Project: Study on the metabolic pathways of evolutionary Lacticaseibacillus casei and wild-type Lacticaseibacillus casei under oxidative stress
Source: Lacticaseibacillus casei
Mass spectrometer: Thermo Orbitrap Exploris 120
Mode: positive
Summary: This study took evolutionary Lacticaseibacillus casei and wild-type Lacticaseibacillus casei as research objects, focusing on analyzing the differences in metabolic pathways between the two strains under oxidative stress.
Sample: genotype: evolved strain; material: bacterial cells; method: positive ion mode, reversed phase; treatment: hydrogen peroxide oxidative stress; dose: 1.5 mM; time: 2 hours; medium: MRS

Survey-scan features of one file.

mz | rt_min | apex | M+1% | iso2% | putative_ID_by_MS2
89.5065 | 0.01 | 1.2e8 | - | - |
89.5067 | 0.02 | 5.7e8 | 0 | 3 |
98.5119 | 0.02 | 2.0e8 | - | - |
182.9850 | 0.02 | 1.9e8 | 4 | 9 |
141.9585 | 0.02 | 1.8e8 | 3 | 2 |
110.0199 | 0.02 | 1.2e8 | - | - |
287.8886 | 0.02 | 5.5e7 | 7 | 4 |
113.9636 | 0.02 | 5.3e7 | 2 | 3 |
88.5091 | 0.02 | 3.6e7 | 1 | 101 |
90.0083 | 0.02 | 3.4e7 | - | - |
111.0201 | 0.02 | 2.9e7 | - | - |
77.9987 | 0.02 | 2.8e7 | - | - |
154.9901 | 0.02 | 2.6e7 | 5 | 4 |
99.5121 | 0.02 | 2.5e7 | - | - |
159.9690 | 0.02 | 2.1e7 | 3 | 4 |
328.9152 | 0.02 | 1.7e7 | 9 | 5 |
89.0083 | 0.02 | 1.4e7 | - | - |
89.5067 | 0.09 | 9.7e7 | 0 | - |
89.5067 | 0.13 | 8.6e7 | 0 | - |
89.5067 | 0.15 | 8.3e7 | - | - |
110.0199 | 0.15 | 1.9e7 | - | - |
89.5067 | 0.21 | 8.1e7 | - | - |
110.0199 | 0.28 | 1.8e7 | - | - |
89.5067 | 0.30 | 7.2e7 | - | - |
89.5067 | 0.32 | 7.4e7 | - | - |
110.0200 | 0.32 | 1.6e7 | - | - |
89.5067 | 0.41 | 6.1e7 | - | - |
89.5067 | 0.45 | 6.6e7 | - | - |
89.5067 | 0.46 | 6.8e7 | - | - |
81.5204 | 0.48 | 1.8e7 | - | - |
95.0438 | 0.49 | 1.7e7 | - | - |
82.5370 | 0.49 | 1.9e8 | 2 | - |
125.9862 | 0.49 | 6.7e7 | - | - |
74.0322 | 0.49 | 5.1e7 | - | - |
110.0086 | 0.49 | 5.0e7 | - | - |
73.5318 | 0.50 | 5.3e8 | 0 | - |
74.5305 | 0.50 | 7.1e7 | - | - |
74.0331 | 0.50 | 6.4e7 | - | - |
81.5206 | 0.51 | 3.6e8 | 0 | 2 |
82.5370 | 0.51 | 3.1e8 | 1 | - |
94.0450 | 0.51 | 1.7e8 | 1 | - |
110.0086 | 0.51 | 6.5e7 | 3 | 17 |
70.0126 | 0.51 | 5.1e7 | - | - |
89.0083 | 0.51 | 4.7e7 | - | - |
83.5358 | 0.51 | 4.5e7 | - | - |
83.0374 | 0.51 | 3.8e7 | - | - |
82.0138 | 0.51 | 3.1e7 | 2 | 13 |
123.0403 | 0.51 | 2.9e7 | 13 | 16 |
128.0192 | 0.51 | 2.7e7 | 3 | 14 |
95.0438 | 0.51 | 2.7e7 | - | - |
82.0222 | 0.51 | 2.3e7 | - | - |
241.9995 | 0.51 | 2.3e7 | 26 | 25 |
94.5454 | 0.51 | 1.9e7 | - | - |
152.0358 | 0.51 | 1.9e7 | 12 | 7 |
84.9597 | 0.51 | 1.4e7 | - | - |
151.0352 | 0.51 | 1.9e8 | 2 | 14 |
90.5258 | 0.51 | 1.2e8 | - | - |
125.9862 | 0.51 | 9.9e7 | - | - |
74.5306 | 0.51 | 7.6e7 | - | - |
74.0322 | 0.51 | 6.9e7 | - | - |
167.0127 | 0.51 | 5.0e7 | 5 | - |
265.0154 | 0.51 | 2.4e7 | - | - |
98.0135 | 0.51 | 1.5e7 | - | - |
102.0338 | 0.52 | 5.1e7 | - | - |
70.0126 | 0.52 | 4.8e7 | - | - |
239.9664 | 0.52 | 3.0e7 | - | - |
83.0379 | 0.53 | 3.0e7 | - | - |
140.9616 | 0.53 | 1.8e7 | - | - |
181.9881 | 0.53 | 1.6e7 | 7 | - |
82.5371 | 0.54 | 2.1e8 | - | - |
204.1342 | 0.54 | 1.7e7 | 9 | - |
232.1403 | 0.54 | 1.5e7 | 10 | - |
218.1498 | 0.54 | 1.4e7 | 10 | - | C9H20N3O3+
147.1128 | 0.54 | 3.3e8 | 7 | - |
309.1655 | 0.54 | 5.7e7 | 14 | 3 | fructosyl-lysine, C12H24N2O7 [M+H]+
130.0862 | 0.54 | 4.6e7 | 6 | - | C6H12NO2+
133.0971 | 0.54 | 3.1e7 | 6 | - |
84.0808 | 0.54 | 2.6e7 | 7 | - |
163.1076 | 0.54 | 1.5e7 | 10 | - | 5-hydroxylysine, C6H14N2O3 [M+H]+
156.0767 | 0.55 | 3.3e7 | 7 | - | C6H10N3O2+
175.1189 | 0.55 | 3.5e8 | 7 | - | C6H15N4O2+
169.0947 | 0.56 | 1.4e7 | 8 | - |
191.0766 | 0.56 | 2.9e7 | 7 | - |
207.0505 | 0.57 | 1.9e7 | 6 | 7 |
242.9253 | 0.58 | 6.2e7 | 4 | 7 |
226.9514 | 0.58 | 4.0e7 | 3 | 1 |
90.9766 | 0.58 | 3.9e7 | - | - |
378.9003 | 0.58 | 1.7e7 | 5 | 6 |
197.1008 | 0.58 | 4.3e7 | 6 | - |
258.8993 | 0.58 | 3.2e7 | 4 | 15 |
219.0827 | 0.58 | 3.1e7 | 7 | - |
235.0567 | 0.58 | 2.8e7 | 7 | 8 | C6H13KN4NaO2+
122.9245 | 0.58 | 2.8e7 | - | - |
394.8742 | 0.58 | 1.5e7 | 6 | 13 |
462.8616 | 0.58 | 1.4e7 | 7 | 15 |
213.0748 | 0.59 | 2.9e7 | 6 | 6 |
90.0549 | 0.60 | 5.0e7 | - | - |
104.1069 | 0.60 | 2.9e8 | 5 | - |
296.0659 | 0.60 | 4.4e7 | 8 | 7 | C8H20NO6P [M+K]+
280.0919 | 0.60 | 3.1e7 | 9 | - | C8H20NO6P [M+Na]+
337.1717 | 0.61 | 3.2e7 | 13 | - | C12H25N4O7+
329.1931 | 0.61 | 1.4e7 | 14 | - |
106.0498 | 0.61 | 6.7e7 | 3 | - | C3H7NO3 [M+H]+
133.0607 | 0.61 | 5.3e7 | 5 | - |
203.0525 | 0.61 | 2.7e7 | - | - |
76.0393 | 0.61 | 2.7e7 | 4 | - |
195.0875 | 0.61 | 2.5e7 | 10 | - |
91.0582 | 0.61 | 1.8e7 | - | - |
104.0706 | 0.62 | 3.9e8 | 5 | - | C4H10NO2+
258.1099 | 0.62 | 2.4e8 | 8 | 2 | C8H21NO6P+
87.0440 | 0.62 | 8.4e7 | 5 | - |
86.0600 | 0.62 | 6.2e7 | 4 | - | C4H8NO+
134.0447 | 0.62 | 5.0e7 | 5 | - | Aspartic acid, C4H7NO4 [M+H]+
220.0814 | 0.62 | 1.5e7 | 7 | - |
266.1232 | 0.62 | 1.4e8 | 12 | 2 | C10H20NO7+
120.0654 | 0.62 | 1.3e8 | 5 | 1 | C4H10NO3+
252.1076 | 0.62 | 4.8e7 | 9 | 2 | C9H18NO7+
234.0970 | 0.62 | 4.5e7 | 10 | - | C9H16NO6+
102.0549 | 0.62 | 3.2e7 | 5 | - |
84.0444 | 0.62 | 2.2e7 | 6 | - | C4H6NO+
162.1124 | 0.62 | 1.7e7 | 9 | - | C7H16NO3+
176.1028 | 0.62 | 1.5e7 | - | - | Citrulline, C6H13N3O3 [M+H]+
148.0603 | 0.63 | 5.0e8 | 6 | 1 |
166.0531 | 0.63 | 1.3e8 | 6 | 5 |
342.1393 | 0.63 | 5.6e7 | 13 | 2 |
130.0498 | 0.63 | 5.2e7 | 6 | - |
102.0547 | 0.63 | 3.5e7 | 5 | - |
114.0661 | 0.63 | 3.3e7 | 5 | - |
282.1182 | 0.63 | 2.3e7 | 12 | - | C10H20NO8+
74.0600 | 0.63 | 1.5e7 | - | - |
310.1131 | 0.63 | 4.6e7 | 12 | 3 |
328.1059 | 0.63 | 1.8e7 | 14 | - | C11H22NO8S+
118.0862 | 0.64 | 3.6e8 | 6 | - |
205.0818 | 0.64 | 4.5e7 | 8 | - |
129.0658 | 0.64 | 1.6e7 | 6 | - | C5H9N2O2+
147.0764 | 0.64 | 4.4e7 | 6 | - | C5H11N2O3+
132.0767 | 0.64 | 1.7e7 | 5 | 13 | Creatine, C4H9N3O2 [M+H]+
261.0369 | 0.65 | 4.9e7 | 7 | 2 |
244.1290 | 0.65 | 2.6e7 | 11 | - | C10H18N3O4+
98.9841 | 0.65 | 1.9e8 | - | - |
182.0481 | 0.65 | 1.1e8 | 6 | 4 |
214.1297 | 0.65 | 4.6e7 | 8 | - | C8H16N5O2+
145.1083 | 0.65 | 1.5e7 | - | - |
116.0706 | 0.66 | 4.8e8 | 0 | - | C5H10NO2+
117.0739 | 0.66 | 2.7e7 | 4 | - |
365.1053 | 0.66 | 2.5e7 | 12 | 2 |
70.0652 | 0.66 | 2.3e7 | 8 | - |
200.1393 | 0.67 | 1.4e7 | 10 | - | C9H18N3O2+
176.0917 | 0.68 | 4.9e7 | 8 | - | C7H13NO4 [M+H]+
276.1189 | 0.68 | 4.3e7 | 10 | 14 |
258.1447 | 0.68 | 3.9e7 | 12 | - | C11H20N3O4+
217.1182 | 0.68 | 3.4e7 | - | - | C9H17N2O4+
317.1455 | 0.68 | 2.2e7 | 14 | 10 | C12H21N4O6+
267.1087 | 0.68 | 1.7e7 | 11 | - |
246.1811 | 0.68 | 2.6e7 | 13 | - | C11H24N3O3+
203.1138 | 0.68 | 2.2e7 | 8 | - | C7H15N4O3+
200.6187 | 0.68 | 1.9e7 | 19 | - |
244.0927 | 0.69 | 1.8e7 | - | - |
324.0591 | 0.69 | 1.8e7 | - | - |
291.4788 | 0.69 | 1.5e7 | 39 | - |
104.0706 | 0.69 | 5.5e7 | 5 | - | C4H10NO2+
218.1135 | 0.69 | 2.4e7 | 8 | - |
348.0703 | 0.69 | 2.0e7 | 11 | - |
242.1499 | 0.69 | 1.4e7 | - | - | C11H20N3O3+
72.0808 | 0.69 | 1.8e8 | 7 | - |
187.1077 | 0.69 | 4.5e7 | 9 | - | C8H15N2O3+
136.0618 | 0.69 | 2.5e7 | - | - |
285.6534 | 0.69 | 2.2e7 | - | - |
245.1132 | 0.69 | 1.7e7 | 13 | - |
274.1873 | 0.69 | 1.6e7 | 11 | - |
272.6397 | 0.69 | 1.4e7 | 25 | - |
280.1390 | 0.70 | 8.7e7 | 12 | 2 | C11H22NO7+
173.0920 | 0.70 | 5.2e7 | 7 | - | C7H13N2O3+
270.1560 | 0.70 | 4.5e7 | 11 | - | C11H20N5O3+
286.1507 | 0.70 | 3.5e7 | 13 | - |
262.1284 | 0.70 | 2.8e7 | 11 | - |
228.1454 | 0.70 | 2.2e7 | 9 | - | C9H18N5O2+
301.1505 | 0.70 | 2.1e7 | 13 | - | C12H21N4O5+
130.0862 | 0.70 | 2.1e7 | - | - | C6H12NO2+
321.1721 | 0.70 | 2.1e7 | 36 | - |
343.1611 | 0.70 | 2.0e7 | 14 | - | C14H23N4O6+
130.0975 | 0.70 | 1.8e7 | - | - |
384.2061 | 0.70 | 1.7e7 | 45 | - |
277.6558 | 0.70 | 1.6e7 | 27 | - |
214.6344 | 0.70 | 1.5e7 | 16 | - |
175.1078 | 0.70 | 1.4e7 | - | - | C7H15N2O3+
118.0862 | 0.70 | 9.0e8 | 6 | - |
72.0808 | 0.70 | 2.4e8 | 5 | - |
235.1188 | 0.70 | 9.5e7 | 13 | - | Cyclo(his-pro), C11H14N4O2 [M+H]+
202.1801 | 0.70 | 9.0e7 | 12 | - | C11H24NO2+
219.0975 | 0.70 | 1.5e7 | 8 | - |
72.0808 | 0.72 | 2.0e8 | - | - |
90.0549 | 0.74 | 3.6e7 | 4 | - |
148.0604 | 0.75 | 3.3e7 | 6 | - |
258.1100 | 0.75 | 1.5e7 | 11 | - | C8H21NO6P+
116.0706 | 0.76 | 2.9e7 | - | - | C5H10NO2+
72.0809 | 0.77 | 4.2e7 | - | - |
215.0161 | 0.78 | 2.4e7 | 7 | 2 |
72.0809 | 0.81 | 3.6e7 | - | - |
100.0757 | 0.89 | 1.5e7 | - | - | C5H10NO+
89.5067 | 0.89 | 2.0e7 | - | - |
72.0808 | 0.90 | 3.3e7 | - | - |
72.0808 | 0.93 | 9.6e7 | 5 | - |
118.0861 | 0.93 | 4.3e8 | 5 | - |
224.1279 | 0.93 | 2.0e7 | 14 | - | C12H18NO3+
219.0974 | 0.93 | 1.4e7 | 10 | - | C8H15N2O5+
72.0808 | 0.94 | 1.2e8 | - | - |
201.0869 | 0.94 | 1.6e7 | 7 | - | C8H13N2O4+
280.1389 | 0.95 | 1.5e8 | 12 | 2 | C11H22NO7+
262.1284 | 0.95 | 4.5e7 | 11 | - | C11H20NO6+
325.0431 | 0.95 | 2.2e7 | 11 | - |
129.0182 | 0.95 | 1.8e7 | 7 | - |
348.0702 | 0.95 | 1.6e8 | 11 | 2 |
364.0652 | 0.95 | 8.7e7 | 11 | 2 |
137.0458 | 0.95 | 4.7e7 | 6 | - |
124.0393 | 0.95 | 3.8e7 | 6 | - |
175.1077 | 0.95 | 2.2e7 | 8 | - | C7H15N2O3+
247.1288 | 0.95 | 2.1e7 | 10 | - | Val-Glu, C10H18N2O5 [M+H]+
270.1559 | 0.95 | 1.8e7 | 12 | - | C11H20N5O3+
290.1346 | 0.95 | 1.6e7 | 14 | - |
187.0713 | 0.95 | 1.6e7 | 10 | - |
301.1505 | 0.95 | 1.6e7 | 14 | - | C12H21N4O5+
330.0598 | 0.95 | 1.4e7 | 11 | - |
215.0161 | 0.96 | 7.7e7 | 6 | 1 |
438.9803 | 0.96 | 2.6e7 | 15 | 24 |
187.1076 | 0.96 | 2.6e7 | 9 | - | C8H15N2O3+
437.9725 | 0.96 | 1.9e7 | - | - |
230.9900 | 0.96 | 1.8e7 | 6 | 7 |
210.0607 | 0.96 | 1.5e7 | 7 | - |
202.1801 | 0.96 | 8.5e7 | 11 | - | C11H24NO2+
287.9801 | 0.97 | 1.4e7 | 11 | 15 |
165.0546 | 0.97 | 1.6e7 | - | - |
182.0811 | 0.98 | 1.2e8 | 10 | 1 | Tyrosine, C9H11NO3 [M+H]+
148.0968 | 0.98 | 1.8e7 | 6 | - | C6H14NO3+
235.1188 | 0.98 | 1.5e8 | 12 | 1 |
130.0498 | 0.99 | 4.6e8 | 0 | 1 | C5H8NO3+
259.0924 | 0.99 | 6.0e7 | 11 | 1 | C10H15N2O6+
84.0444 | 0.99 | 2.6e7 | 5 | - | C4H6NO+
131.0532 | 0.99 | 2.5e7 | 1 | - |
219.1338 | 0.99 | 2.3e7 | 8 | - | C9H19N2O4+
344.1340 | 1.02 | 3.7e7 | 18 | 3 |
346.0547 | 1.02 | 2.9e7 | 11 | - |
100.0757 | 1.02 | 1.5e7 | - | - |
243.1577 | 1.04 | 2.3e7 | 23 | - |
260.1604 | 1.04 | 2.6e7 | 11 | - |
246.1448 | 1.05 | 2.2e7 | 11 | - | C10H20N3O4+
233.1131 | 1.05 | 1.4e7 | 12 | - | C9H17N2O5+
185.0920 | 1.06 | 4.6e7 | 10 | - | C8H13N2O3+
277.6557 | 1.06 | 2.4e7 | 27 | - |
430.1931 | 1.06 | 1.5e7 | 20 | - | C17H28N5O8+
233.1494 | 1.06 | 3.7e7 | 11 | - |
247.1287 | 1.06 | 2.6e7 | 10 | - | C10H19N2O5+
205.1182 | 1.06 | 1.7e7 | 10 | - |
165.0545 | 1.07 | 1.5e8 | 10 | - |
136.0757 | 1.07 | 6.2e7 | 9 | - | C8H10NO+
182.0810 | 1.07 | 1.3e9 | 11 | 1 |
268.1039 | 1.07 | 2.6e7 | 10 | - |
100.0756 | 1.07 | 1.5e7 | - | - |
315.1662 | 1.08 | 3.3e7 | 14 | - | C13H23N4O5+
89.5067 | 1.09 | 2.4e7 | - | - |
221.0920 | 1.10 | 4.0e7 | 10 | - | C11H13N2O3+
214.6343 | 1.10 | 3.5e7 | 18 | - |
294.1545 | 1.10 | 2.0e8 | 13 | - |
226.1548 | 1.10 | 1.1e8 | 12 | - | C11H20N3O2+
276.1440 | 1.10 | 4.3e7 | 15 | - |
189.1233 | 1.10 | 2.5e7 | 9 | - |
260.1967 | 1.10 | 1.6e7 | 12 | - | C12H26N3O3+
86.0964 | 1.11 | 4.9e8 | 1 | - | C5H12N+
284.0987 | 1.12 | 8.2e7 | 12 | - |
133.1051 | 1.12 | 1.4e8 | 2 | - |
87.0997 | 1.12 | 3.2e7 | 4 | - |
132.1018 | 1.12 | 2.2e9 | 0 | - | C6H14NO2+
86.0964 | 1.12 | 6.1e8 | 4 | - | C5H12N+
175.1076 | 1.12 | 8.6e7 | 8 | - |
269.0878 | 1.12 | 6.2e7 | 12 | 2 | C10H13N4O5+
137.0457 | 1.12 | 6.0e7 | 5 | - |
321.1718 | 1.12 | 2.5e7 | 30 | - |
219.1337 | 1.13 | 2.2e7 | 11 | - |
121.0647 | 1.13 | 1.4e7 | 9 | - | C8H9O+
246.1447 | 1.15 | 2.5e7 | 13 | 9 | C10H20N3O4+
237.0868 | 1.15 | 2.0e7 | 11 | - | C11H13N2O4+
254.1610 | 1.16 | 6.2e7 | 12 | - |
247.1287 | 1.16 | 2.3e7 | 9 | - |
341.6850 | 1.16 | 2.0e7 | 33 | - |
233.1130 | 1.16 | 1.9e7 | 8 | - | C9H17N2O5+
239.1024 | 1.16 | 1.5e7 | 13 | - |
229.1181 | 1.16 | 1.5e7 | 9 | - | C10H17N2O4+
100.0756 | 1.16 | 1.4e7 | - | - |
294.1545 | 1.16 | 4.3e8 | 14 | 2 |
276.1439 | 1.16 | 1.1e8 | 12 | 2 |
185.0919 | 1.16 | 4.0e7 | 8 | - | C8H13N2O3+
89.5067 | 1.16 | 2.7e7 | - | - |
118.0862 | 1.16 | 1.5e7 | - | - |
303.1662 | 1.16 | 1.4e7 | 10 | - | C12H23N4O5+
261.1442 | 1.17 | 7.7e7 | 12 | 1 | C11H21N2O5+
212.1027 | 1.18 | 3.4e7 | 12 | - | C9H14N3O3+
195.0762 | 1.18 | 2.3e7 | 9 | - | C9H11N2O3+
132.1017 | 1.19 | 3.1e9 | 6 | - | C6H14NO2+
86.0963 | 1.19 | 7.4e8 | 6 | - | C5H12N+
133.1055 | 1.21 | 8.4e7 | - | - |
237.0869 | 1.24 | 1.6e7 | 13 | - | C11H13N2O4+
89.5067 | 1.24 | 3.4e7 | - | - |
203.1389 | 1.25 | 3.8e7 | 10 | - | C9H19N2O3+
215.1389 | 1.26 | 6.8e7 | 10 | 1 | C10H19N2O3+
89.5067 | 1.27 | 2.8e7 | - | - |
384.2060 | 1.27 | 2.3e7 | 39 | - |
261.1444 | 1.28 | 4.2e7 | 11 | 1 | C11H21N2O5+
155.0815 | 1.29 | 1.6e8 | 8 | - |
189.1233 | 1.31 | 7.1e7 | 9 | 1 |
221.0920 | 1.33 | 3.3e7 | 11 | - | C11H13N2O3+
203.0814 | 1.33 | 1.6e7 | 13 | - | C11H11N2O2+
254.1610 | 1.34 | 1.8e8 | 12 | 1 |
89.5067 | 1.35 | 3.7e7 | - | - |
89.5067 | 1.38 | 3.8e7 | - | - |
89.5067 | 1.40 | 3.8e7 | - | - |
317.1820 | 1.40 | 1.5e7 | 15 | - | C13H25N4O5+
98.5120 | 1.41 | 1.5e7 | - | - |
89.5067 | 1.46 | 4.0e7 | - | - |
251.1501 | 1.46 | 2.1e7 | 13 | - |
100.0757 | 1.46 | 1.6e7 | - | - |
98.5120 | 1.46 | 1.5e7 | - | - |
189.1233 | 1.47 | 2.6e7 | 9 | - |
98.5120 | 1.49 | 1.5e7 | - | - |
239.1025 | 1.51 | 1.8e7 | 13 | 1 | Gly-Tyr, C11H14N2O4 [M+H]+
89.5067 | 1.52 | 3.7e7 | - | - |
88.0757 | 1.53 | 2.4e7 | - | - | C4H10NO+
88.0757 | 1.56 | 3.9e7 | 5 | - | C4H10NO+
246.1448 | 1.57 | 2.4e7 | 11 | - |
89.5067 | 1.58 | 3.8e7 | - | - |
98.5120 | 1.58 | 1.4e7 | - | - |
199.1077 | 1.64 | 2.5e7 | 11 | - |
132.1019 | 1.66 | 1.6e7 | - | - | C6H14NO2+
89.5067 | 1.66 | 4.4e7 | - | - |
98.5120 | 1.66 | 1.5e7 | - | - |
89.5068 | 1.68 | 3.7e7 | - | - |
217.1546 | 1.69 | 3.0e7 | 11 | 1 |
98.5120 | 1.76 | 1.5e7 | - | - |
89.5067 | 1.76 | 3.9e7 | - | - |
98.5120 | 1.78 | 1.4e7 | - | - |
89.5067 | 1.80 | 3.7e7 | - | - |
89.5067 | 1.83 | 3.9e7 | - | - |
183.6104 | 1.86 | 2.2e7 | 19 | - |
98.5120 | 1.86 | 1.4e7 | - | - |
211.1077 | 1.90 | 2.6e7 | 10 | 1 |
89.5067 | 1.95 | 4.0e7 | - | - |
98.5120 | 1.97 | 1.5e7 | - | - |
100.0756 | 1.98 | 4.3e7 | 5 | - |
328.1389 | 1.99 | 5.2e7 | 17 | 3 |
120.0807 | 2.00 | 1.1e8 | - | - | C8H10N+
245.0953 | 2.01 | 1.5e7 | 10 | 5 | C10H17N2O3S+
431.2245 | 2.01 | 1.6e7 | 20 | 4 | C17H31N6O7+
166.0860 | 2.03 | 1.7e9 | 10 | - |
120.0807 | 2.03 | 2.1e8 | 9 | - | C8H10N+
272.1603 | 2.03 | 1.4e7 | 13 | - |
169.0970 | 2.05 | 1.8e7 | 10 | - |
98.5120 | 2.08 | 1.5e7 | - | - |
89.5067 | 2.09 | 3.5e7 | - | - |
89.5067 | 2.12 | 3.7e7 | - | - |
221.0919 | 2.16 | 2.2e7 | 12 | - | C11H13N2O3+
89.5067 | 2.16 | 3.7e7 | - | - |
89.5067 | 2.21 | 4.0e7 | - | - |
98.5120 | 2.21 | 1.4e7 | - | - |
98.5120 | 2.34 | 1.4e7 | - | - |
89.5067 | 2.39 | 3.7e7 | - | - |
189.1233 | 2.39 | 4.3e7 | 9 | 1 | C8H17N2O3+
344.1816 | 2.46 | 1.8e7 | 16 | - | C15H26N3O6+
89.5067 | 2.47 | 3.4e7 | 0 | - |
227.1026 | 2.50 | 1.8e7 | 10 | 1 |
89.5067 | 2.54 | 3.2e7 | - | - |
343.1976 | 2.55 | 2.3e7 | 16 | 2 | C15H27N4O5+
89.5067 | 2.59 | 2.8e7 | - | - |
89.5067 | 2.62 | 2.7e7 | - | - |
100.0757 | 2.62 | 1.6e7 | - | - |
195.1227 | 2.63 | 1.8e7 | 9 | - |
240.1805 | 2.63 | 1.4e7 | 10 | - |
418.7222 | 2.72 | 2.5e7 | 46 | - |
411.2169 | 2.75 | 1.4e7 | 42 | - |
189.1233 | 2.75 | 8.6e7 | 8 | 1 | C8H17N2O3+
242.1864 | 2.79 | 2.5e7 | 13 | - | C12H24N3O2+
390.2119 | 2.81 | 4.1e7 | 42 | - |
359.1927 | 2.81 | 4.1e7 | 17 | 2 | C15H27N4O6+
229.1547 | 2.82 | 4.0e7 | 12 | - |
322.6720 | 2.82 | 1.4e7 | 30 | - |
351.1827 | 2.83 | 5.0e7 | 35 | - |
332.1818 | 2.84 | 2.2e7 | 13 | - |
327.1903 | 2.84 | 1.9e7 | 35 | - |
276.1708 | 2.86 | 1.4e7 | 18 | - | C15H22N3O2+
629.2896 | 2.86 | 1.6e7 | 30 | 9 |
718.8244 | 2.87 | 7.8e7 | 72 | - |
331.1977 | 2.89 | 4.0e7 | 14 | - | C14H27N4O5+
690.3135 | 2.89 | 1.6e7 | 70 | - |
471.2565 | 2.89 | 1.5e7 | 24 | - | C20H35N6O7+
446.7356 | 2.89 | 5.0e7 | 44 | - |
589.7941 | 2.89 | 2.3e7 | 67 | - |
532.2681 | 2.89 | 1.8e7 | 60 | - |
371.2291 | 2.89 | 1.4e7 | 18 | - | C17H31N4O5+
279.1340 | 2.90 | 2.7e7 | 15 | - | tyrosyl-proline, C14H18N2O4 [M+H]+
263.6346 | 2.90 | 5.7e7 | 25 | - |
254.6293 | 2.90 | 3.4e7 | 28 | - |
446.2248 | 2.90 | 2.1e7 | - | - |
